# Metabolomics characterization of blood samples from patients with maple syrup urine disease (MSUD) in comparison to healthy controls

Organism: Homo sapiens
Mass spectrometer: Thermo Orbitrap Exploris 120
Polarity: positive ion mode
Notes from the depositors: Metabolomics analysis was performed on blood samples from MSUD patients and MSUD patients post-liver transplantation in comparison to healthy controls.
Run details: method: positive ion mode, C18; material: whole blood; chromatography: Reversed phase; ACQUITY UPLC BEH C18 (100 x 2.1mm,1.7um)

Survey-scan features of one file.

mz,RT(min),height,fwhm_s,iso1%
83.038,7.50,5.2e6,2,-
83.061,7.50,3.8e6,7,-
398.282,7.50,2.3e6,3,-
85.078,7.50,2.1e6,6,-
772.584,7.50,1.9e6,5,-
217.996,7.50,1.5e6,2,-
191.070,7.50,8.2e5,3,-
83.086,7.50,6.5e6,8,-
240.232,7.50,2.4e6,4,-
766.597,7.50,2.2e6,1,-
746.569,7.50,1.2e6,4,-
303.165,7.51,3.1e6,6,-
85.102,7.51,2.7e6,8,-
339.141,7.51,2.0e6,2,-
83.069,7.51,1.3e6,3,-
74.033,7.52,7.2e6,2,-
266.204,7.52,6.7e6,5,48
214.167,7.53,1.2e7,8,33
271.977,7.53,1.2e7,6,26
408.270,7.53,9.6e6,4,-
192.647,7.53,5.5e6,13,-
427.301,7.53,5.3e6,3,-
399.261,7.53,4.9e6,4,-
302.007,7.53,4.4e6,4,-
623.495,7.53,3.1e6,2,-
619.481,7.53,2.8e6,2,-
456.308,7.53,2.1e6,3,-
621.498,7.53,6.9e6,3,-
194.653,7.53,5.2e6,7,-
622.500,7.53,4.5e6,4,-
365.228,7.53,4.3e6,4,-
400.264,7.53,3.7e6,4,-
283.977,7.53,3.4e6,4,-
460.339,7.53,2.7e6,3,-
411.313,7.53,2.5e6,3,-
294.006,7.53,2.0e6,4,-
367.244,7.54,7.0e6,4,39
205.067,7.54,5.1e6,5,-
315.019,7.54,4.5e6,4,-
281.980,7.54,4.3e6,7,-
145.009,7.54,3.7e6,4,-
399.939,7.54,3.3e6,4,-
324.002,7.54,3.2e6,4,-
207.670,7.54,3.1e6,8,-
265.942,7.54,2.9e6,4,-
400.002,7.54,2.7e6,4,-
377.765,7.54,2.3e6,4,-
345.275,7.54,2.1e6,4,-
319.013,7.54,2.0e6,4,-
444.988,7.54,2.0e6,3,-
291.007,7.55,1.4e7,6,30
280.979,7.55,1.3e7,4,-
294.986,7.55,1.3e7,4,34
261.948,7.55,9.8e6,4,-
247.113,7.55,8.3e6,5,-
186.028,7.55,7.6e6,5,-
440.994,7.55,7.3e6,5,43
391.280,7.55,6.6e6,13,-
186.036,7.55,6.4e6,5,-
441.308,7.55,5.9e6,3,41
200.043,7.55,5.4e6,4,-
249.953,7.55,5.2e6,5,-
446.173,7.55,4.5e6,5,-
226.992,7.55,4.1e6,5,-
398.266,7.55,3.8e6,4,-
322.005,7.55,3.5e6,3,-
438.001,7.55,3.3e6,4,-
361.906,7.55,3.3e6,3,-
343.033,7.55,3.1e6,3,-
283.996,7.55,3.0e6,4,-
341.036,7.55,2.8e6,3,-
396.262,7.55,2.7e6,3,-
409.283,7.55,2.7e6,2,-
264.965,7.55,2.4e6,3,-
425.957,7.55,2.1e6,3,-
311.040,7.55,2.1e6,4,-
378.248,7.55,1.8e6,5,-
205.058,7.56,1.2e7,5,-
145.001,7.56,1.1e7,6,-
144.004,7.56,1.0e7,5,-
219.074,7.56,9.3e6,5,-
438.996,7.56,8.9e6,4,-
402.931,7.56,8.6e6,5,-
398.937,7.56,7.4e6,4,-
204.062,7.56,7.0e6,6,-
203.931,7.56,6.6e6,5,-
205.928,7.56,6.1e6,6,-
436.999,7.56,6.1e6,4,-
241.123,7.56,5.8e6,5,-
310.038,7.56,5.7e6,6,-
224.089,7.56,5.7e6,5,-
202.660,7.56,5.7e6,12,-
359.908,7.56,5.5e6,4,-
284.973,7.56,5.5e6,4,-
197.079,7.56,5.2e6,5,-
126.999,7.56,5.2e6,5,-
377.919,7.56,5.1e6,4,-
439.998,7.56,4.9e6,4,-
222.962,7.56,4.4e6,5,-
246.023,7.56,4.4e6,5,-
379.235,7.56,4.3e6,5,-
277.952,7.56,4.3e6,4,-
254.961,7.56,4.1e6,4,-
415.293,7.56,4.1e6,4,-
333.048,7.56,4.0e6,3,-
262.949,7.56,3.9e6,5,-
326.043,7.56,3.9e6,4,-
312.036,7.56,3.5e6,5,-
444.176,7.56,3.5e6,4,-
262.968,7.56,3.1e6,3,-
324.046,7.56,3.1e6,5,-
357.911,7.56,3.0e6,3,-
401.999,7.56,2.9e6,4,-
281.999,7.56,2.7e6,2,-
338.880,7.56,2.6e6,3,-
342.875,7.56,2.6e6,3,-
305.015,7.56,2.5e6,3,-
271.970,7.56,2.3e6,2,-
446.985,7.56,2.1e6,5,-
211.049,7.56,2.0e6,4,-
360.885,7.56,1.9e6,2,-
337.042,7.56,1.7e6,3,-
417.968,7.56,1.3e7,4,-
314.017,7.56,1.3e7,4,-
418.970,7.56,6.4e6,4,-
274.988,7.56,5.8e6,4,-
272.991,7.56,5.7e6,3,-
223.939,7.56,5.1e6,4,-
250.949,7.56,5.1e6,4,-
221.942,7.56,5.0e6,4,-
189.054,7.56,4.8e6,5,-
176.032,7.56,4.4e6,5,-
403.933,7.56,3.8e6,3,-
119.011,7.56,3.5e6,5,-
340.878,7.56,3.5e6,4,-
218.079,7.56,3.5e6,5,-
216.063,7.56,3.3e6,5,-
202.040,7.56,3.0e6,3,-
307.012,7.56,2.9e6,4,-
163.011,7.56,2.6e6,4,-
358.888,7.56,2.3e6,2,-
279.950,7.56,2.0e6,2,-
179.068,7.57,1.4e7,5,-
253.960,7.57,1.4e7,5,-
239.126,7.57,1.2e7,6,-
234.929,7.57,1.0e7,4,-
170.023,7.57,8.8e6,5,-
401.935,7.57,6.5e6,4,-
369.937,7.57,6.4e6,5,41
224.959,7.57,4.2e6,4,-
300.010,7.57,4.0e6,4,-
158.022,7.57,3.7e6,6,-
221.071,7.57,3.7e6,4,-
199.048,7.57,3.4e6,4,-
404.929,7.57,3.4e6,3,-
273.967,7.57,3.4e6,4,-
137.021,7.57,3.1e6,3,-
203.161,7.57,3.0e6,4,-
228.989,7.57,2.9e6,5,-
136.001,7.57,2.7e6,5,-
504.233,7.57,2.0e6,4,-
207.926,7.57,1.9e6,5,-
181.065,7.58,7.1e6,5,-
163.035,7.58,5.0e6,5,-
275.955,7.58,3.9e6,4,-
235.930,7.58,3.5e6,2,-
210.128,7.58,3.4e6,8,-
382.968,7.58,2.8e6,4,-
276.985,7.58,2.7e6,4,-
194.156,7.59,1.1e7,7,-
172.133,7.59,5.1e6,11,-
248.020,7.59,3.7e6,5,-
172.934,7.59,3.3e6,6,-
350.906,7.59,3.0e6,5,-
199.076,7.59,2.8e6,6,-
322.911,7.59,2.2e6,2,-
203.067,7.59,2.0e6,5,-
258.981,7.60,1.2e7,4,-
301.036,7.60,1.0e7,3,25
215.957,7.60,5.8e6,7,-
410.311,7.60,5.7e6,12,-
367.940,7.60,5.5e6,5,-
94.051,7.60,4.9e6,7,-
349.974,7.60,4.7e6,4,-
234.988,7.60,3.9e6,5,-
194.059,7.60,3.5e6,13,-
252.999,7.60,3.2e6,10,-
139.031,7.60,2.7e6,8,-
103.551,7.60,2.7e6,3,-
429.995,7.60,2.6e6,4,-
231.970,7.60,1.3e7,8,25
213.960,7.60,1.1e7,6,-
204.126,7.60,9.9e6,9,-
225.144,7.60,7.2e6,7,-
282.005,7.60,6.8e6,4,-
232.121,7.60,6.3e6,9,-
232.991,7.60,5.7e6,4,-
297.043,7.60,5.2e6,3,-
104.049,7.60,5.1e6,6,-
371.002,7.60,4.4e6,3,-
